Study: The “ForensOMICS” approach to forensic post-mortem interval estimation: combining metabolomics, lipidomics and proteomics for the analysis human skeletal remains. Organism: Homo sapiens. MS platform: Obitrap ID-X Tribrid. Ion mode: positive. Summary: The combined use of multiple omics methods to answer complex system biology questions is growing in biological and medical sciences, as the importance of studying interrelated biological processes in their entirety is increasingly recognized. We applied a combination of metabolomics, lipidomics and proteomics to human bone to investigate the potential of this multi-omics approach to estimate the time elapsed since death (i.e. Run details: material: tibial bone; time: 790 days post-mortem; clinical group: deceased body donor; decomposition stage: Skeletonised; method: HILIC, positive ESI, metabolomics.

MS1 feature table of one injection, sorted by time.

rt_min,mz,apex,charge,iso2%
9.82,490.2372,1.9e5,1,-
9.82,210.0842,1.7e5,-,-
9.82,769.5445,1.4e5,-,-
9.82,266.1102,1.0e5,-,-
9.82,572.4303,5.5e4,-,-
9.82,469.2392,5.4e4,-,-
9.82,390.1743,5.0e4,-,-
9.82,353.8684,4.4e4,-,-
9.82,322.1475,1.5e5,-,-
9.82,468.2555,9.2e4,-,-
9.82,301.2337,5.7e4,-,-
9.82,295.1367,5.7e4,-,-
9.82,740.3918,4.7e4,1,-
9.82,273.1548,4.5e4,-,-
9.82,507.2546,4.5e4,-,-
9.83,300.1656,1.5e5,1,-
9.84,494.8105,7.4e4,-,-
9.84,303.8827,6.4e4,-,-
9.84,471.7947,5.3e4,-,-
9.84,521.7711,4.7e4,-,-
9.85,370.2081,6.2e4,-,-
9.87,441.2449,4.5e4,-,-
9.88,489.2422,9.5e4,-,-
9.88,467.2601,8.2e4,-,-
9.88,371.2035,4.9e4,-,-
9.89,239.1107,8.0e4,-,-
9.89,336.1633,5.5e4,-,-
9.89,535.2586,5.0e4,-,-
9.89,407.2008,4.8e4,-,-
9.89,393.1855,4.7e4,-,-
9.91,174.4589,1.1e5,-,-
9.92,299.1705,1.0e5,1,-
9.92,281.1212,6.6e4,-,-
9.92,259.1393,5.6e4,-,-
9.93,463.2269,4.7e4,-,-
9.95,302.1815,5.7e4,-,-
9.95,303.8828,5.4e4,-,-
9.97,126.0545,3.1e5,-,-
9.98,168.0738,1.8e5,-,-
9.98,173.4622,5.8e4,-,-
